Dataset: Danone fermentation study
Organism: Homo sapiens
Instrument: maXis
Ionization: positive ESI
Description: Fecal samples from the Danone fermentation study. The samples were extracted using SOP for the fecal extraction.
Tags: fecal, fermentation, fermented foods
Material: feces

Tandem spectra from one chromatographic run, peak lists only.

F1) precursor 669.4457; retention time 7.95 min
(127.1157 13)
(175.1307 13)
(244.1686 14)
(311.1873 14)
(312.2887 17)
(325.2014 29)
(337.1092 12)
(365.1372 21)
(387.2551 16)
(445.2951 12)
(499.2474 14)
(665.4254 18)
(666.4392 25)
(666.4979 20)
(666.9887 19)
(667.4556 29)
(667.4964 28)
(669.4531 100)

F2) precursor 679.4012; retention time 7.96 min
(117.0890 11)
(135.1161 6)
(175.1315 8)
(195.0997 5)
(204.1532 9)
(209.1476 5)
(215.0645 5)
(229.0409 8)
(233.1793 5)
(291.2295 7)
(337.1033 61)
(338.1083 10)
(365.1364 82)
(366.1404 29)
(367.1309 5)
(677.4130 21)
(677.4896 5)
(679.4031 100)

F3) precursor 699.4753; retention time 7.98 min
(117.0898 6)
(157.0842 4)
(233.1795 5)
(235.1586 5)
(291.2174 4)
(302.2100 7)
(337.1019 11)
(407.2508 5)
(459.3248 9)
(460.3321 7)
(540.4738 4)
(687.4743 4)
(688.4726 5)
(696.5127 6)
(696.9941 19)
(697.4271 5)
(697.4994 11)
(699.4780 100)

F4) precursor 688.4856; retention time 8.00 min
(81.0296 36)
(117.0886 100)
(169.0136 26)
(175.1308 40)
(186.1245 35)
(215.1422 25)
(233.1754 37)
(244.1640 49)
(245.1718 21)
(291.2176 24)
(302.2078 23)
(371.2366 22)
(389.2476 28)
(447.2964 30)
(479.2606 45)
(650.7005 21)
(685.4929 55)
(686.4650 40)

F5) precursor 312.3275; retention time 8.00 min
(83.0855 1)
(88.0768 2)
(105.0318 2)
(109.1055 1)
(128.0673 1)
(131.9727 1)
(135.1190 1)
(149.0609 19)
(191.1773 1)
(195.2168 1)
(239.1466 1)
(251.1234 1)
(253.0139 2)
(267.8515 2)
(270.2694 1)
(296.2021 1)
(310.3115 4)
(312.3259 100)

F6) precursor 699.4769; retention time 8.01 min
(81.0305 3)
(117.0935 11)
(175.1326 9)
(186.1242 5)
(215.1472 7)
(233.1726 4)
(273.1874 5)
(273.6939 4)
(337.0983 3)
(459.3255 5)
(563.3636 3)
(688.4886 3)
(689.0076 4)
(689.4881 4)
(696.4426 3)
(696.9950 15)
(697.5013 15)
(699.4765 100)

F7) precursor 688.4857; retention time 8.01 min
(81.0307 52)
(87.0421 24)
(115.0728 24)
(117.0903 91)
(175.1324 97)
(186.1220 100)
(215.1452 57)
(233.1766 39)
(244.1616 49)
(273.1854 41)
(291.2167 40)
(429.2826 22)
(497.2697 27)
(505.3383 24)
(557.4470 23)
(679.4703 27)
(685.4536 45)
(688.4902 45)

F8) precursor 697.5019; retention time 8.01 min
(81.0691 17)
(117.0906 24)
(175.1318 27)
(215.1435 17)
(228.2142 11)
(233.1742 21)
(244.1694 23)
(273.1819 12)
(302.2115 13)
(313.1965 12)
(447.2923 16)
(563.3640 17)
(688.4849 25)
(688.9871 21)
(694.4557 13)
(695.4229 14)
(695.4844 19)
(697.5097 100)

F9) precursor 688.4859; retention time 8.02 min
(81.0309 24)
(87.0391 14)
(99.0793 16)
(101.0977 18)
(117.0909 100)
(175.1317 46)
(186.1242 58)
(215.1474 44)
(233.1754 25)
(244.1653 43)
(273.1846 31)
(331.2095 12)
(485.2301 10)
(505.3322 14)
(685.4662 12)
(686.4195 11)
(686.4991 17)
(688.4807 19)

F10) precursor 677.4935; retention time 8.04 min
(87.0419 12)
(99.0797 12)
(108.0866 29)
(117.0895 53)
(118.0943 17)
(157.1211 13)
(175.1317 92)
(204.1548 18)
(233.1734 24)
(262.1930 36)
(291.2208 17)
(337.1026 100)
(338.1090 18)
(365.0938 14)
(365.1387 83)
(366.1391 31)
(368.2772 10)
(675.4509 14)

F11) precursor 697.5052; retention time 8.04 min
(186.1245 56)
(233.1751 34)
(244.1657 65)
(273.1882 98)
(311.2966 70)
(331.2293 25)
(389.2446 50)
(403.2489 25)
(447.2980 34)
(505.3320 34)
(563.3799 51)
(621.4217 25)
(661.4474 25)
(662.1761 25)
(679.4731 24)
(688.4929 50)
(695.4721 34)
(697.5032 100)

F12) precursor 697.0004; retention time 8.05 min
(81.0313 21)
(111.0817 24)
(117.0888 31)
(175.1312 52)
(215.1449 40)
(233.1711 22)
(244.1689 55)
(273.1879 37)
(273.6944 27)
(302.2073 18)
(322.2203 17)
(360.2456 23)
(389.2584 26)
(447.2922 25)
(563.3804 38)
(688.4799 22)
(695.4516 21)
(696.9993 100)

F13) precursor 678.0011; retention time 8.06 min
(99.0806 19)
(108.0873 19)
(117.0919 41)
(137.1039 10)
(146.1120 9)
(151.1136 8)
(175.0936 9)
(175.1327 35)
(176.1361 14)
(204.1471 13)
(233.1768 41)
(262.1949 11)
(291.7185 11)
(337.1058 48)
(338.1100 13)
(365.1351 100)
(366.1447 18)
(675.4568 9)

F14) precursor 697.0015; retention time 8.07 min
(117.0913 100)
(175.1333 72)
(186.1263 58)
(215.1444 37)
(273.1876 55)
(302.2144 36)
(313.1985 32)
(331.2260 44)
(445.2739 32)
(447.2924 54)
(449.2988 36)
(563.3832 40)
(621.4170 53)
(688.9989 33)
(692.1685 34)
(693.4543 34)
(694.5104 36)
(697.0073 85)

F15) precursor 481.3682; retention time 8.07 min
(86.0676 2)
(109.0999 3)
(145.0963 5)
(148.9595 3)
(157.0895 2)
(222.1581 2)
(234.1639 3)
(267.2721 2)
(294.2867 3)
(313.2392 3)
(378.7836 2)
(423.3561 2)
(443.6552 2)
(461.3274 2)
(478.3447 2)
(479.1946 3)
(479.3523 15)
(481.3648 100)

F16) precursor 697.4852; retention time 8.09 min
(81.0318 48)
(115.0784 31)
(117.0900 92)
(157.1250 38)
(175.1340 40)
(244.1683 85)
(272.1730 31)
(275.2260 32)
(312.3083 29)
(331.2242 41)
(337.1080 35)
(389.2532 38)
(447.2906 36)
(688.9737 43)
(689.4972 100)
(693.4526 35)
(695.4496 55)
(695.4780 75)

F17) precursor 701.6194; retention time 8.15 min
(321.0614 8)
(355.3041 7)
(384.3248 60)
(385.3350 20)
(401.3564 30)
(402.3575 9)
(504.2989 7)
(665.5978 77)
(666.6011 45)
(683.6141 27)
(684.6108 21)
(685.6169 7)
(687.4705 11)
(698.4664 70)
(698.9680 41)
(699.4778 100)
(699.9764 73)
(701.6280 62)

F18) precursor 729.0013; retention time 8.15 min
(81.0353 5)
(115.0791 5)
(117.0910 26)
(139.0750 5)
(175.1290 7)
(215.1418 8)
(429.2746 6)
(465.2124 5)
(505.3395 6)
(718.5350 6)
(725.5059 13)
(725.6002 8)
(726.0230 18)
(726.5048 13)
(726.5574 9)
(726.9854 7)
(727.4331 6)
(729.0045 100)

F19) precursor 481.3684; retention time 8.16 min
(133.0838 2)
(175.1084 2)
(206.1335 3)
(219.1737 2)
(233.9355 3)
(259.2180 3)
(263.1903 2)
(311.2913 5)
(313.1513 3)
(333.9079 4)
(437.3411 2)
(442.3404 4)
(466.3303 3)
(476.4215 3)
(479.3114 5)
(479.3461 10)
(479.4008 3)
(481.3655 100)

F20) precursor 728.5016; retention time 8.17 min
(87.0448 4)
(117.0886 8)
(118.0956 5)
(175.1313 4)
(184.8851 4)
(233.1755 8)
(302.2130 4)
(724.6015 9)
(724.9700 6)
(725.4625 5)
(725.5242 5)
(725.8205 4)
(725.9644 5)
(726.0219 13)
(726.1581 5)
(726.5073 9)
(726.5349 11)
(728.4976 100)

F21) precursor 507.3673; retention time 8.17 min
(80.9487 3)
(85.1055 3)
(121.1017 4)
(157.1256 3)
(184.8932 4)
(208.0924 4)
(293.2121 4)
(322.6596 4)
(353.3159 3)
(355.2779 5)
(450.3224 4)
(467.3092 3)
(490.4149 4)
(492.3881 4)
(503.3634 3)
(505.2727 7)
(505.3846 6)
(507.3672 100)

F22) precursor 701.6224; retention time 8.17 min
(117.0918 17)
(227.1308 12)
(233.1780 16)
(242.2883 12)
(337.1125 14)
(365.1382 14)
(384.3232 69)
(385.3435 18)
(528.9890 12)
(665.5985 17)
(666.6006 12)
(683.6020 19)
(698.4836 68)
(698.5660 11)
(698.9675 44)
(699.4885 100)
(699.9844 65)
(701.6240 30)

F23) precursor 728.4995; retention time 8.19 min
(81.0317 4)
(117.0920 11)
(175.1348 3)
(215.1501 3)
(244.1683 6)
(298.3116 3)
(313.1945 4)
(389.2487 3)
(563.3773 5)
(621.4171 4)
(724.9855 3)
(725.4040 4)
(725.4766 4)
(725.5520 5)
(725.9670 4)
(726.0242 14)
(726.5226 16)
(728.5016 100)

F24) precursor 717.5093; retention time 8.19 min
(117.0907 100)
(118.0943 14)
(157.1027 16)
(175.1326 53)
(186.1226 55)
(215.1451 30)
(233.1733 30)
(244.1658 24)
(273.1841 29)
(291.2156 14)
(302.2027 13)
(337.1143 17)
(389.2627 13)
(447.2960 13)
(621.4195 13)
(714.4387 13)
(715.5236 14)
(717.5138 15)

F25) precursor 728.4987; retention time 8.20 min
(87.0443 3)
(99.0822 3)
(117.0886 5)
(175.1362 3)
(186.1259 3)
(233.1746 3)
(244.1644 7)
(273.1881 3)
(302.2072 2)
(389.2537 3)
(570.5218 3)
(621.4103 2)
(724.5930 3)
(725.4865 3)
(725.5500 3)
(726.0187 14)
(726.5332 15)
(728.5002 100)

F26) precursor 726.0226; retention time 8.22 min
(87.0417 21)
(99.0796 21)
(117.0909 97)
(175.1309 20)
(186.1295 28)
(215.1445 38)
(244.1628 21)
(273.1820 26)
(447.2932 22)
(505.3293 29)
(563.3754 22)
(593.3453 26)
(715.5357 20)
(723.3843 32)
(723.4933 27)
(723.6064 33)
(724.4775 62)
(726.0149 100)

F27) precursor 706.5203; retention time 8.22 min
(99.0781 14)
(108.0838 20)
(117.0916 56)
(157.1187 23)
(175.1326 100)
(176.1341 15)
(204.1623 32)
(233.1764 48)
(291.2170 19)
(365.1377 42)
(366.1421 17)
(505.2822 15)
(651.3433 14)
(703.4566 28)
(703.5179 29)
(703.6379 48)
(704.4815 15)
(704.6291 18)

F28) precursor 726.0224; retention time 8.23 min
(117.0913 36)
(175.1294 20)
(233.1743 17)
(273.1842 21)
(302.2074 20)
(447.2872 16)
(505.3357 15)
(563.3779 27)
(679.4659 20)
(717.5137 23)
(718.0087 15)
(722.5948 34)
(723.3906 61)
(723.4715 23)
(723.5975 23)
(724.4039 24)
(724.4764 57)
(726.0195 100)

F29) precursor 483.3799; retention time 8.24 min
(95.0863 1)
(118.0542 1)
(121.1013 1)
(195.1325 1)
(207.1747 1)
(219.1322 1)
(221.1637 1)
(243.7361 1)
(355.2139 1)
(375.2899 1)
(426.6890 1)
(426.7377 1)
(480.3575 1)
(480.5458 2)
(481.2917 1)
(481.3659 13)
(481.5548 2)
(483.3803 100)

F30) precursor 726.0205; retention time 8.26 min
(115.0765 32)
(117.0892 36)
(175.1306 38)
(186.1215 17)
(244.1652 21)
(273.1896 30)
(275.1581 16)
(302.2085 19)
(389.2492 20)
(447.2893 28)
(505.3348 27)
(722.5889 17)
(722.9911 16)
(723.3976 100)
(723.4781 32)
(724.4007 34)
(724.4694 55)
(726.0234 81)

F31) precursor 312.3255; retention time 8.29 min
(88.0745 6)
(99.0377 5)
(105.0378 8)
(107.0832 7)
(111.0794 4)
(112.0841 6)
(117.9580 4)
(123.1149 6)
(145.0868 4)
(149.0608 33)
(179.1441 4)
(203.1627 4)
(212.1763 4)
(256.2538 5)
(270.2854 4)
(310.1400 4)
(310.2909 4)
(312.3276 100)

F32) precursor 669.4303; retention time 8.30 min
(81.0320 12)
(87.0435 26)
(145.0884 4)
(165.0889 5)
(200.1211 6)
(203.1313 5)
(229.1414 7)
(325.1922 7)
(365.1278 6)
(465.3664 4)
(646.9274 5)
(666.4755 10)
(666.6357 5)
(666.9536 31)
(667.3467 5)
(667.4565 37)
(667.5326 4)
(669.4323 100)

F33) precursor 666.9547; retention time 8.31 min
(87.0445 100)
(99.0787 20)
(107.9419 16)
(115.0742 26)
(200.1246 39)
(203.1293 31)
(229.1732 18)
(255.2214 16)
(365.1380 24)
(663.3957 34)
(663.4719 35)
(663.6250 16)
(664.4328 27)
(664.4819 68)
(664.9869 16)
(665.3701 16)
(665.4509 29)
(666.9644 72)

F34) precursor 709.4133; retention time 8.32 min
(87.0416 5)
(101.0951 2)
(115.0783 3)
(204.1541 4)
(233.1578 3)
(233.1771 3)
(337.1040 7)
(338.1075 5)
(357.2578 3)
(365.1349 13)
(366.1347 3)
(651.3391 3)
(653.3534 7)
(706.4477 2)
(706.9647 3)
(707.3944 39)
(707.4757 7)
(709.4120 100)

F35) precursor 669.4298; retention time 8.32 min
(87.0446 40)
(145.0847 5)
(203.1299 6)
(229.1417 4)
(233.1757 4)
(277.2094 4)
(287.1767 6)
(311.2948 4)
(316.2035 5)
(365.1405 7)
(649.4830 4)
(665.4952 4)
(666.4540 11)
(666.6235 6)
(666.9541 27)
(667.4583 32)
(667.5306 6)
(669.4307 100)

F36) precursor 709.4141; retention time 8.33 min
(108.0872 2)
(117.0913 5)
(315.0326 2)
(337.1021 5)
(365.1361 9)
(366.1364 2)
(579.2770 4)
(651.3459 3)
(652.3325 2)
(653.3472 3)
(654.3478 2)
(706.9807 2)
(707.3257 4)
(707.3959 42)
(707.4705 5)
(707.5013 4)
(709.4153 100)

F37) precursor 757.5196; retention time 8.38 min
(81.0313 2)
(117.0912 4)
(175.1306 2)
(215.1520 2)
(233.1791 1)
(273.1906 1)
(331.2069 2)
(338.1179 1)
(365.1330 2)
(389.2514 2)
(447.2907 3)
(480.2750 1)
(505.3355 2)
(753.4984 2)
(755.0413 13)
(755.4557 2)
(755.5475 11)
(757.5190 100)

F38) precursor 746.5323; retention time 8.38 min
(81.0318 32)
(87.0443 32)
(99.0785 20)
(101.0953 30)
(117.0901 100)
(157.1236 39)
(175.1321 55)
(186.1242 98)
(215.1438 57)
(233.1726 37)
(244.1665 21)
(273.1883 31)
(302.2051 52)
(337.1045 19)
(447.2835 23)
(505.3344 23)
(679.4608 21)
(744.8313 25)

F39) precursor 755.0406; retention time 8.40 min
(117.0902 61)
(175.1348 53)
(186.1211 29)
(233.1768 21)
(273.1902 26)
(302.2060 23)
(302.7092 22)
(331.2214 40)
(389.2478 37)
(447.2975 36)
(505.3297 30)
(563.3875 31)
(621.4197 24)
(622.4176 20)
(746.5323 37)
(752.5742 37)
(753.4900 21)
(755.0477 100)

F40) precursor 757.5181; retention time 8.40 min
(101.0950 2)
(117.0899 6)
(157.1013 2)
(175.1334 4)
(186.1223 3)
(215.1450 2)
(233.1736 3)
(244.1673 3)
(302.2060 4)
(365.1348 2)
(505.3374 2)
(563.3816 3)
(621.4147 3)
(746.5233 2)
(747.0344 3)
(755.0440 18)
(755.5455 22)
(757.5193 100)

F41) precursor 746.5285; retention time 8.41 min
(81.0315 37)
(99.0795 31)
(117.0898 73)
(157.1026 25)
(175.1314 54)
(186.1226 73)
(215.1460 100)
(233.1737 45)
(244.1656 62)
(273.1898 49)
(302.2076 37)
(331.2297 33)
(389.2537 27)
(447.2892 29)
(505.3376 39)
(563.3741 25)
(621.4200 29)
(744.8458 45)

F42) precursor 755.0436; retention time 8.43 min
(115.0749 11)
(117.0916 35)
(175.1333 40)
(233.1727 22)
(244.1693 12)
(360.7551 11)
(389.2555 15)
(447.2921 36)
(505.3359 17)
(563.3787 18)
(621.4174 19)
(679.4603 22)
(737.5030 19)
(751.4284 12)
(751.5078 11)
(752.5471 18)
(753.0567 11)
(755.0458 100)

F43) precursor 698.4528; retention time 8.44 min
(81.0297 8)
(87.0440 47)
(99.0717 4)
(145.0842 9)
(160.9963 5)
(200.1244 5)
(258.1642 5)
(271.1036 4)
(337.0712 4)
(385.1098 4)
(637.4661 4)
(675.4476 8)
(675.9695 5)
(695.5280 5)
(695.9769 20)
(696.3961 8)
(696.4680 19)
(698.4525 100)

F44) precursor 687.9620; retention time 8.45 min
(81.0296 19)
(87.0433 100)
(117.0937 24)
(145.0854 11)
(175.1293 12)
(200.1252 16)
(203.1256 30)
(211.1015 9)
(258.1817 8)
(273.1892 8)
(316.2114 8)
(389.1418 9)
(547.4214 8)
(585.4166 9)
(684.4515 10)
(685.4202 13)
(685.5069 21)
(686.4411 8)

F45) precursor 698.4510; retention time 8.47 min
(81.0297 3)
(87.0442 31)
(175.1338 2)
(200.1241 6)
(203.1280 5)
(258.1678 5)
(287.1852 4)
(337.1037 3)
(646.4342 3)
(675.4556 5)
(675.9559 3)
(695.5123 4)
(695.8448 3)
(695.9745 19)
(696.4714 22)
(696.5395 3)
(696.7302 3)
(698.4547 100)

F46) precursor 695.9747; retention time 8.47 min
(87.0436 100)
(123.1132 14)
(145.0838 12)
(158.0841 11)
(200.1220 28)
(203.1236 17)
(258.1547 13)
(345.2297 18)
(412.2817 11)
(414.3069 13)
(485.3502 15)
(582.4710 11)
(675.4470 28)
(675.9454 17)
(693.4952 50)
(693.6628 11)
(693.9962 13)
(695.9763 89)

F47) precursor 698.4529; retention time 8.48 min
(87.0447 19)
(157.1236 2)
(200.1149 3)
(203.1297 9)
(229.1427 5)
(283.2595 2)
(287.1883 3)
(287.6895 3)
(337.0998 3)
(384.3263 2)
(475.2880 3)
(695.4625 3)
(695.5389 3)
(695.6945 3)
(695.9717 22)
(696.4746 21)
(696.5723 3)
(698.4534 100)

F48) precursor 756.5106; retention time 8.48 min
(87.0435 9)
(115.0694 7)
(233.1708 11)
(270.7044 8)
(365.1310 8)
(389.2582 9)
(445.2261 7)
(563.3762 9)
(621.4202 13)
(679.4641 11)
(737.5195 9)
(753.0673 7)
(753.4971 7)
(753.5859 7)
(754.0240 10)
(754.5179 12)
(754.5637 7)
(756.5096 100)

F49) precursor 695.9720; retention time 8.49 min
(87.0438 67)
(175.1313 21)
(200.1183 14)
(259.1749 16)
(311.3024 21)
(316.2090 16)
(337.0956 19)
(365.1318 16)
(601.4520 16)
(667.2098 14)
(675.4480 14)
(675.9471 29)
(688.9845 16)
(693.4310 24)
(693.4909 64)
(693.5210 61)
(694.4644 19)
(695.9734 100)

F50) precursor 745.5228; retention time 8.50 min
(115.0749 37)
(117.0903 37)
(159.1386 19)
(175.1329 47)
(185.1197 26)
(233.1725 23)
(273.1890 29)
(325.2189 20)
(387.2301 22)
(505.3372 21)
(563.3766 21)
(679.4603 22)
(737.5128 28)
(742.4974 100)
(742.9934 97)
(743.5226 40)
(743.9973 23)
(745.5173 61)

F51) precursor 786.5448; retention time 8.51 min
(133.0866 3)
(175.1306 5)
(215.1467 6)
(239.1617 3)
(291.2167 3)
(379.2599 3)
(563.3706 3)
(605.5571 4)
(689.5724 3)
(758.0692 3)
(779.2027 3)
(782.5183 4)
(783.5098 4)
(783.5897 10)
(784.0639 17)
(784.4978 4)
(784.5615 13)
(786.5476 100)

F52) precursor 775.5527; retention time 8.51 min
(117.0917 18)
(118.0948 8)
(163.0765 11)
(175.1317 17)
(184.0748 100)
(186.1216 16)
(215.1468 11)
(233.1785 11)
(244.1681 12)
(337.1006 11)
(365.1330 8)
(448.3024 6)
(756.5602 16)
(758.5709 8)
(772.5281 7)
(773.4990 11)
(773.5320 16)
(775.5596 19)

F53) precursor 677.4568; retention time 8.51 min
(87.0441 4)
(175.1323 5)
(211.0936 5)
(337.1034 46)
(338.1105 10)
(357.2784 11)
(365.1366 100)
(366.1406 22)
(367.1387 4)
(538.5217 11)
(674.4929 7)
(675.4558 6)
(675.4886 5)
(677.4584 53)

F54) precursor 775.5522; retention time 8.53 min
(99.0837 16)
(101.0942 21)
(117.0898 63)
(175.1322 88)
(184.0728 100)
(186.1228 29)
(215.1446 48)
(233.1754 30)
(244.1665 52)
(273.1834 23)
(291.2160 16)
(337.1000 27)
(389.2509 18)
(563.3749 24)
(756.5564 28)
(772.5278 19)
(773.4968 15)
(773.5712 18)

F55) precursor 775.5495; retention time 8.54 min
(81.0300 27)
(117.0901 100)
(175.1333 62)
(184.0724 93)
(186.1238 24)
(215.1451 27)
(233.1749 47)
(244.1655 78)
(273.1949 19)
(291.2124 19)
(331.2092 25)
(360.2488 20)
(389.2736 20)
(447.2873 19)
(563.3858 20)
(679.4542 19)
(756.5602 33)
(773.5441 28)

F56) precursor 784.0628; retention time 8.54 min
(117.0912 33)
(157.1205 17)
(175.1323 27)
(186.1217 18)
(229.1412 16)
(233.1775 22)
(244.1626 19)
(260.2374 29)
(273.1872 24)
(302.2103 31)
(360.2506 18)
(563.3773 17)
(588.5339 19)
(750.5746 26)
(776.0583 15)
(780.4514 19)
(781.5809 45)
(784.0618 100)

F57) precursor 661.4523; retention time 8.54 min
(81.0302 8)
(117.0892 12)
(157.1230 9)
(203.1342 5)
(206.1440 8)
(222.1502 5)
(275.2033 4)
(309.2807 9)
(377.2297 5)
(403.2509 4)
(519.2654 5)
(604.7650 4)
(650.4442 4)
(658.4756 4)
(658.9836 21)
(659.4299 10)
(659.4714 23)
(661.4509 100)

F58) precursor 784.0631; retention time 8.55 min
(117.0880 16)
(186.1227 17)
(215.1447 14)
(233.1766 16)
(260.2367 20)
(302.2075 18)
(389.2501 20)
(447.2910 14)
(505.3426 15)
(563.3767 14)
(588.5352 22)
(589.5313 15)
(750.6029 14)
(775.5536 15)
(780.4618 14)
(781.5256 15)
(781.5712 27)
(784.0651 100)

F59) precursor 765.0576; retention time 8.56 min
(87.0460 20)
(101.0725 23)
(115.0754 42)
(117.0903 90)
(119.0885 20)
(157.1272 17)
(175.1329 100)
(189.1656 17)
(204.1555 22)
(233.1758 97)
(260.2365 35)
(261.2231 18)
(291.2165 47)
(588.5364 26)
(657.4810 18)
(745.5402 19)
(762.5591 17)
(763.4727 45)

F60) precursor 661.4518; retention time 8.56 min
(80.9467 4)
(99.0800 5)
(118.0849 3)
(175.1327 5)
(177.1282 4)
(206.1349 5)
(215.1529 3)
(240.1838 5)
(261.1524 3)
(264.1891 7)
(291.2180 5)
(309.2756 6)
(311.2945 4)
(499.0193 4)
(658.4232 4)
(658.9914 7)
(659.4765 22)
(661.4531 100)

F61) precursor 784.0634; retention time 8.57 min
(117.0903 28)
(157.1070 11)
(175.1344 38)
(186.1237 11)
(215.1450 14)
(291.2151 12)
(331.2343 15)
(447.2953 11)
(505.3307 22)
(563.3728 15)
(564.3671 9)
(588.5344 13)
(621.4224 13)
(737.5018 14)
(750.5938 13)
(780.4584 13)
(781.5869 30)
(784.0627 100)

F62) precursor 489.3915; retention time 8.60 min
(85.1017 3)
(133.0801 4)
(136.0522 5)
(191.1056 4)
(197.0770 4)
(207.1044 3)
(207.1385 4)
(233.1502 8)
(262.0707 6)
(267.2754 6)
(417.2598 4)
(473.3446 4)
(486.2589 4)
(486.3359 4)
(486.3908 5)
(487.1093 3)
(487.3672 17)
(489.3899 100)

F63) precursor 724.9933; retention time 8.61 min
(87.0433 85)
(99.0810 11)
(101.0972 8)
(117.0901 15)
(137.1086 12)
(145.0830 11)
(175.1319 16)
(200.1236 12)
(204.1585 11)
(233.1738 13)
(258.1620 9)
(685.4488 7)
(704.4663 14)
(722.5075 21)
(722.5734 10)
(723.0173 19)
(723.4928 14)
(724.9918 100)

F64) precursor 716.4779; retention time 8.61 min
(81.0314 14)
(87.0441 100)
(88.0458 13)
(117.0902 35)
(121.1001 12)
(135.1194 11)
(189.1061 12)
(200.1208 47)
(203.1260 13)
(229.1569 15)
(287.1834 11)
(414.3064 28)
(415.2990 19)
(534.4915 14)
(696.5397 16)
(712.9722 11)
(713.4946 14)
(714.5172 14)

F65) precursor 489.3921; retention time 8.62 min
(120.0025 7)
(150.1380 8)
(201.1257 8)
(232.1418 10)
(233.1540 8)
(233.1892 8)
(260.8470 11)
(269.1105 8)
(320.1418 8)
(329.2457 9)
(339.2589 14)
(375.2011 9)
(450.8961 9)
(451.0845 9)
(453.3399 8)
(487.3622 62)
(487.4216 11)
(489.3862 100)

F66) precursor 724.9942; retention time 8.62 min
(87.0446 44)
(99.0809 13)
(101.0949 8)
(108.0863 9)
(115.0792 10)
(117.0901 24)
(166.1281 12)
(175.1327 25)
(200.1220 7)
(203.1373 12)
(233.1738 11)
(258.1642 10)
(291.2174 9)
(721.5106 9)
(722.4786 10)
(722.5235 21)
(723.0142 15)
(724.9930 100)

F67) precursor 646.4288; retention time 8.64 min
(87.0426 9)
(101.0673 5)
(157.1198 14)
(181.0268 5)
(229.1459 6)
(271.2090 6)
(337.1037 77)
(338.1114 6)
(361.2034 7)
(467.3822 6)
(623.4229 6)
(623.9291 9)
(643.3998 12)
(643.4521 7)
(643.5111 6)
(643.9532 10)
(644.4603 19)
(646.4266 100)

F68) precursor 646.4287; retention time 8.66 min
(81.0304 7)
(99.0793 9)
(135.1155 4)
(175.1343 5)
(206.1463 11)
(235.1554 6)
(293.2070 6)
(295.2191 4)
(337.1060 64)
(469.3174 4)
(477.3633 4)
(487.3385 5)
(603.0789 4)
(629.2954 4)
(643.4973 7)
(643.9485 18)
(644.4542 15)
(646.4260 100)

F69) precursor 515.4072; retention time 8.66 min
(185.1111 5)
(187.0572 5)
(222.0501 6)
(233.1121 5)
(233.1484 5)
(235.1310 7)
(256.2665 5)
(259.8770 5)
(261.0641 6)
(319.8575 6)
(350.1331 5)
(381.8014 5)
(503.3401 6)
(512.3867 7)
(512.4283 5)
(512.5051 6)
(513.3821 11)
(515.4055 100)

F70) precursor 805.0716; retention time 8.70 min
(99.0817 20)
(115.0767 21)
(117.0912 100)
(166.1297 21)
(175.1331 58)
(186.1240 41)
(215.1448 30)
(233.1750 38)
(235.1575 18)
(244.1653 56)
(273.1865 53)
(291.2133 23)
(302.2126 16)
(355.0296 16)
(365.1369 18)
(389.2588 18)
(633.4492 20)
(679.4710 16)

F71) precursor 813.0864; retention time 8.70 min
(87.0443 31)
(99.0792 37)
(117.0890 57)
(186.1259 32)
(337.1037 40)
(360.7583 29)
(365.1376 73)
(447.3016 35)
(505.3344 42)
(563.3772 29)
(612.4127 28)
(795.5421 30)
(804.5717 27)
(809.4627 62)
(809.6078 55)
(810.4724 47)
(811.5502 31)
(813.0871 100)

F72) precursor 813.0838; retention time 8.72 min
(101.0968 14)
(115.0738 15)
(117.0893 36)
(175.1275 30)
(233.1735 12)
(273.1871 17)
(337.1073 19)
(447.2946 18)
(505.3384 20)
(621.4125 17)
(679.4553 22)
(735.4953 14)
(809.4589 18)
(809.6137 18)
(810.4554 15)
(810.6136 16)
(811.0945 19)
(813.0829 100)

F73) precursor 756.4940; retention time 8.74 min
(81.0319 2)
(87.0443 18)
(117.0878 3)
(175.1328 4)
(200.1219 3)
(203.1270 4)
(255.1564 2)
(258.1615 3)
(337.1033 7)
(338.1062 3)
(417.2447 4)
(445.2347 2)
(591.3674 3)
(733.4879 5)
(753.5734 2)
(754.0167 22)
(754.5198 21)
(756.4947 100)

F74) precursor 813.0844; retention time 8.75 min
(115.0734 11)
(117.0902 38)
(175.1324 18)
(233.1778 16)
(244.1624 11)
(291.2136 13)
(331.7312 12)
(447.2948 30)
(505.3323 23)
(506.3483 11)
(563.3762 31)
(621.4215 14)
(622.4112 12)
(679.4545 12)
(737.4969 14)
(795.5410 15)
(810.6066 19)
(813.0867 100)
